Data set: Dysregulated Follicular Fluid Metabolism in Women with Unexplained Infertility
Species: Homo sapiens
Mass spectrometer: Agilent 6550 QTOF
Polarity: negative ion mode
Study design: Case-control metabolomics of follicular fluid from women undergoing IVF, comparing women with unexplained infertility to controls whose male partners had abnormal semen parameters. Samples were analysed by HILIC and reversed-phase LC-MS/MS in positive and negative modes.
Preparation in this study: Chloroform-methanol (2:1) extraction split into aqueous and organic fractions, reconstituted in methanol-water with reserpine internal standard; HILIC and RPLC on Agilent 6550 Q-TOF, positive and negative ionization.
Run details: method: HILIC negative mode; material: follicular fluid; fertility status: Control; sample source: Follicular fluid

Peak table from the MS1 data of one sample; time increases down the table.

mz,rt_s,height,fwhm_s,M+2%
750.534,263,1.6e3,11,-
116.993,263,1.2e3,107,-
778.028,263,1.1e3,31,-
575.000,263,1.0e3,12,-
860.030,266,1.1e3,49,-
738.011,266,1.0e3,20,-
876.031,266,9.8e2,19,-
563.007,266,9.3e2,34,-
802.543,270,1.4e3,52,-
978.035,270,1.4e3,63,-
966.032,270,1.2e3,42,-
631.002,270,1.2e3,74,-
581.000,270,1.1e3,26,-
599.002,270,9.9e2,42,-
593.003,270,9.8e2,31,-
964.031,273,1.1e3,55,-
171.015,273,1.0e3,31,-
684.012,273,8.9e2,17,-
756.013,273,8.7e2,29,-
654.017,273,8.4e2,21,-
480.964,275,1.6e3,22,-
812.028,275,1.2e3,53,-
689.015,275,1.2e3,42,-
677.017,275,1.2e3,44,-
826.547,275,8.0e2,34,-
877.024,285,1.7e3,48,-
885.025,285,1.6e3,97,-
871.022,285,1.6e3,49,-
976.040,285,1.4e3,95,-
916.035,285,1.4e3,101,-
748.017,285,1.2e3,21,-
838.025,285,1.2e3,21,-
605.006,285,1.1e3,49,-
926.029,285,1.1e3,92,-
764.017,285,1.0e3,49,-
547.001,285,9.9e2,45,-
682.023,285,8.5e2,19,-
839.016,287,1.5e3,99,-
466.354,287,1.4e3,21,-
848.026,287,1.3e3,78,-
850.028,287,1.2e3,47,-
663.010,287,1.2e3,33,-
653.012,287,1.2e3,154,-
900.025,287,1.1e3,45,-
712.019,287,1.1e3,54,-
565.439,287,1.1e3,14,-
938.031,287,1.0e3,44,-
629.014,287,1.0e3,16,-
674.016,287,9.5e2,39,-
439.336,289,1.5e3,17,-
998.040,289,1.3e3,128,-
421.148,289,1.2e3,12,-
934.029,289,1.2e3,59,-
884.023,289,1.1e3,29,-
597.002,289,1.1e3,29,-
948.035,292,1.4e3,106,-
757.012,292,1.4e3,111,-
954.039,292,1.3e3,78,-
882.024,292,1.3e3,39,-
862.028,292,1.2e3,39,-
832.024,292,1.1e3,26,-
823.027,295,1.7e3,73,-
977.027,295,1.6e3,72,-
735.018,295,1.6e3,78,-
888.029,295,1.5e3,72,-
912.039,295,1.4e3,44,-
637.010,295,1.4e3,41,-
966.043,295,1.4e3,52,-
724.021,295,1.2e3,40,-
672.019,295,1.2e3,80,-
437.320,295,1.1e3,23,-
587.007,295,1.1e3,28,-
837.025,297,1.7e3,108,-
794.029,297,1.4e3,82,-
970.034,297,1.4e3,61,-
898.026,297,1.3e3,62,-
908.029,297,1.3e3,80,-
936.033,297,1.3e3,53,-
872.032,297,1.3e3,94,-
974.032,297,1.2e3,64,-
764.030,297,1.2e3,45,-
128.047,297,1.2e3,10,-
633.009,297,1.1e3,73,-
553.010,297,9.0e2,23,-
161.042,297,8.9e2,23,-
612.012,297,8.8e2,18,-
839.030,299,1.7e3,42,-
849.028,299,1.7e3,85,-
815.021,299,1.6e3,68,-
743.019,299,1.6e3,77,-
829.024,299,1.6e3,92,-
621.015,299,1.4e3,80,-
814.032,299,1.4e3,51,-
768.024,299,1.3e3,64,-
980.036,299,1.3e3,76,-
709.014,299,1.3e3,147,-
624.013,299,8.6e2,11,-
779.026,300,1.7e3,82,-
753.022,300,1.6e3,76,-
729.016,300,1.5e3,83,-
930.037,300,1.5e3,98,-
711.018,300,1.5e3,54,-
661.012,300,1.4e3,84,-
984.043,300,1.4e3,97,-
675.015,300,1.4e3,96,-
870.031,300,1.4e3,74,-
830.032,300,1.4e3,73,-
852.038,300,1.4e3,47,-
942.039,300,1.3e3,74,-
992.043,300,1.3e3,88,-
960.038,300,1.3e3,91,-
508.551,300,1.3e3,47,-
738.026,300,1.2e3,70,-
790.024,300,1.2e3,54,-
732.018,300,1.1e3,18,-
660.015,300,1.1e3,29,-
654.022,300,1.1e3,47,-
652.022,300,1.0e3,20,-
555.003,300,9.2e2,21,-
781.023,302,1.7e3,96,-
811.027,302,1.7e3,89,-
783.023,302,1.7e3,102,-
757.026,302,1.6e3,47,-
745.017,302,1.6e3,121,-
800.031,302,1.5e3,63,-
665.013,302,1.5e3,70,-
651.015,302,1.5e3,96,-
840.031,302,1.5e3,89,-
844.032,302,1.4e3,83,-
972.037,302,1.4e3,88,-
888.041,302,1.4e3,34,-
944.042,302,1.3e3,50,-
774.029,302,1.3e3,58,-
856.030,302,1.3e3,66,-
802.030,302,1.2e3,95,-
684.019,302,9.9e2,35,-
895.035,304,1.7e3,83,-
792.025,304,1.7e3,64,-
950.044,304,1.6e3,57,-
655.013,304,1.5e3,102,92
890.039,304,1.5e3,44,-
900.036,304,1.5e3,42,-
750.028,304,1.4e3,81,-
964.043,304,1.4e3,58,-
659.016,304,1.4e3,81,-
968.037,304,1.3e3,64,-
704.029,304,1.3e3,47,-
850.039,304,1.3e3,42,-
752.028,304,1.3e3,60,-
934.043,304,1.3e3,38,-
716.021,304,1.3e3,44,-
974.044,304,1.2e3,33,-
558.998,304,1.2e3,16,-
748.028,304,1.1e3,19,-
728.022,304,1.1e3,51,-
543.006,304,1.1e3,69,-
680.021,304,1.1e3,36,-
656.022,304,1.1e3,20,-
630.012,304,7.9e2,15,-
835.033,305,1.7e3,41,-
787.024,305,1.7e3,107,97
799.023,305,1.7e3,78,-
827.029,305,1.6e3,87,-
739.017,305,1.6e3,73,-
673.012,305,1.6e3,88,-
864.035,305,1.5e3,88,-
679.016,305,1.5e3,85,-
623.014,305,1.4e3,53,-
772.025,305,1.4e3,63,-
924.037,305,1.4e3,97,-
776.030,305,1.4e3,69,-
882.044,305,1.4e3,32,-
754.028,305,1.3e3,41,-
988.044,305,1.3e3,59,-
617.017,305,1.2e3,16,-
126.902,305,1.2e3,23,-
702.026,305,1.1e3,48,-
627.014,305,1.1e3,43,-
615.006,305,1.0e3,11,-
815.031,307,1.6e3,48,-
695.015,307,1.5e3,73,-
926.043,307,1.4e3,74,-
734.020,307,1.4e3,59,-
744.028,307,1.4e3,86,-
980.049,307,1.4e3,30,-
892.031,307,1.3e3,74,-
665.020,307,1.3e3,30,-
726.024,307,1.3e3,80,-
986.034,307,1.3e3,73,-
860.039,307,1.3e3,35,-
918.032,307,1.3e3,83,-
928.036,307,1.2e3,111,-
581.003,307,1.2e3,32,-
686.020,307,1.2e3,42,-
676.020,307,1.2e3,59,-
668.022,307,1.1e3,23,-
664.021,307,1.1e3,63,-
575.003,307,1.0e3,16,-
658.021,307,1.0e3,49,-
662.021,307,9.8e2,16,-
491.002,307,8.8e2,22,-
507.361,309,1.7e3,37,-
689.016,309,1.7e3,49,-
809.024,309,1.7e3,98,-
707.017,309,1.6e3,106,-
703.015,309,1.5e3,97,-
685.018,309,1.5e3,98,-
705.022,309,1.5e3,30,-
768.036,309,1.4e3,29,-
826.036,309,1.4e3,33,-
798.030,309,1.4e3,78,-
643.011,309,1.4e3,89,-
820.030,309,1.4e3,84,-
990.040,309,1.4e3,98,-
858.030,309,1.3e3,89,-
732.027,309,1.3e3,76,-
742.023,309,1.3e3,71,-
946.046,309,1.2e3,39,-
613.010,309,1.2e3,99,-
601.009,309,1.2e3,56,-
694.019,309,1.1e3,77,-
577.011,309,1.1e3,41,-
678.021,309,1.1e3,67,-
803.022,310,1.7e3,81,-
831.022,310,1.7e3,77,-
715.020,310,1.6e3,107,-
735.029,310,1.6e3,9,94
723.018,310,1.6e3,106,-
961.047,310,1.6e3,23,-
635.016,310,1.5e3,95,-
637.017,310,1.4e3,39,-
756.028,310,1.4e3,73,-
824.034,310,1.4e3,48,-
962.036,310,1.4e3,89,-
766.027,310,1.3e3,83,-
762.030,310,1.3e3,58,-
838.036,310,1.3e3,53,-
920.040,310,1.3e3,70,-
513.007,310,1.2e3,29,-
611.008,310,1.2e3,67,-
806.034,310,1.2e3,27,-
688.026,310,1.2e3,38,-
634.015,310,9.5e2,39,-
305.024,310,9.1e2,25,-
887.031,313,1.7e3,94,-
767.021,313,1.7e3,112,-
709.025,313,1.7e3,39,-
808.031,313,1.7e3,70,-
893.030,313,1.7e3,111,-
969.046,313,1.7e3,30,-
761.022,313,1.6e3,98,-
907.042,313,1.5e3,23,-
717.021,313,1.5e3,107,-
828.032,313,1.5e3,87,-
836.033,313,1.4e3,67,-
691.017,313,1.4e3,99,-
868.037,313,1.4e3,41,-
649.017,313,1.4e3,48,-
842.033,313,1.4e3,91,-
782.027,313,1.3e3,63,-
661.022,313,1.3e3,35,-
778.031,313,1.3e3,40,-
760.027,313,1.3e3,91,-
603.009,313,1.3e3,88,-
772.036,313,1.2e3,23,-
714.020,313,1.2e3,58,-
896.041,313,1.2e3,39,-
595.010,313,1.2e3,76,-
922.044,313,1.2e3,27,-
652.014,313,1.0e3,12,-
644.022,313,9.5e2,29,-
495.012,313,8.8e2,11,-
551.015,313,8.4e2,14,-
731.022,315,1.7e3,67,-
799.036,315,1.6e3,25,-
812.033,315,1.6e3,10,-
693.022,315,1.4e3,50,-
904.041,315,1.4e3,55,-
886.046,315,1.4e3,22,-
914.041,315,1.4e3,82,-
910.035,315,1.3e3,111,-
818.030,315,1.3e3,81,-
696.023,315,1.2e3,60,-
531.005,315,1.2e3,30,-
171.015,315,1.2e3,13,-
571.016,315,1.1e3,18,-
535.002,315,1.1e3,9,-
734.030,315,1.1e3,25,-
660.021,315,1.0e3,32,-
829.034,316,1.7e3,22,-
773.025,316,1.7e3,72,-
725.019,316,1.6e3,89,-
697.020,316,1.6e3,67,95
701.025,316,1.6e3,37,-
831.037,316,1.6e3,30,-
711.025,316,1.6e3,23,-
810.032,316,1.5e3,48,-
663.018,316,1.5e3,38,-
807.034,316,1.5e3,30,-
745.031,316,1.5e3,23,-
730.024,316,1.4e3,49,-
892.046,316,1.4e3,17,-
780.029,316,1.4e3,76,-
695.023,316,1.4e3,15,-
804.031,316,1.4e3,50,-
740.025,316,1.3e3,64,-
876.039,316,1.3e3,45,-
898.038,316,1.3e3,22,-
669.020,316,1.3e3,44,-
499.002,316,1.2e3,43,-
573.013,316,1.1e3,15,-
563.010,316,1.1e3,22,-
579.010,316,1.1e3,79,-
569.011,316,1.0e3,36,-
291.097,316,9.7e2,28,-
638.019,316,8.6e2,31,-
449.000,316,8.5e2,26,-
589.013,317,1.6e3,41,-
771.029,317,1.6e3,26,-
721.026,317,1.5e3,35,-
790.030,317,1.5e3,15,-
667.022,317,1.5e3,12,-
856.044,317,1.4e3,17,-
681.020,317,1.4e3,28,-
627.018,317,1.4e3,24,-
763.032,317,1.3e3,12,-
822.032,317,1.3e3,82,-
720.023,317,1.3e3,65,-
641.016,317,1.3e3,82,-
758.032,317,1.2e3,37,-
613.020,317,1.2e3,15,-
593.013,317,1.2e3,29,-
684.026,317,1.2e3,26,-
690.021,317,1.1e3,50,-
174.953,317,1.0e3,36,-
549.005,317,1.0e3,50,-
557.006,317,1.0e3,47,-
646.019,317,9.9e2,65,-
555.009,317,9.7e2,24,-
413.106,317,8.9e2,20,-
620.019,317,8.9e2,42,-
733.022,319,1.7e3,41,-
854.038,319,1.6e3,29,-
742.534,319,1.6e3,20,-
832.038,319,1.4e3,39,-
746.027,319,1.3e3,64,-
625.011,319,1.2e3,124,-
692.024,319,1.2e3,64,-
666.026,319,1.2e3,67,-
587.016,319,1.2e3,20,-
575.012,319,1.2e3,34,-
583.010,319,1.2e3,33,-
710.024,319,1.1e3,43,-
694.026,319,1.1e3,15,-
541.007,319,1.1e3,63,-
509.004,319,1.0e3,18,-
545.006,319,1.0e3,69,-
626.015,319,1.0e3,23,-
642.025,319,9.1e2,24,-
624.013,319,8.9e2,15,-
479.002,319,7.8e2,13,-
816.032,321,1.6e3,82,-
643.017,321,1.4e3,21,-
866.029,321,1.3e3,15,-
609.014,321,1.3e3,63,-
631.014,321,1.3e3,51,-
814.041,321,1.3e3,22,-
683.021,321,1.3e3,50,-
605.014,321,1.3e3,47,-
682.019,321,1.3e3,40,-
938.046,321,1.2e3,19,-
722.027,321,1.2e3,74,-
714.028,321,1.2e3,32,-
706.031,321,1.2e3,28,-
230.031,321,1.1e3,14,-
529.005,321,1.1e3,23,-
196.807,321,1.0e3,41,-
670.029,321,9.7e2,10,-
632.022,321,9.6e2,24,-
511.002,321,8.9e2,30,-
608.018,321,8.8e2,17,-
507.012,321,8.6e2,13,-
786.030,322,1.4e3,83,-
645.012,322,1.4e3,107,-
803.035,322,1.4e3,11,-
700.022,322,1.4e3,76,-
673.472,322,1.4e3,19,-
607.011,322,1.3e3,99,-
639.013,322,1.3e3,124,-
792.036,322,1.3e3,9,-
633.020,322,1.3e3,31,-
153.865,322,1.2e3,38,-
326.024,322,1.2e3,43,-
611.016,322,1.2e3,16,-
561.007,322,1.1e3,47,-
662.024,322,1.1e3,15,-
628.018,322,1.0e3,25,-
610.019,322,1.0e3,16,-
133.011,322,9.8e2,11,-
754.036,324,1.2e3,13,-
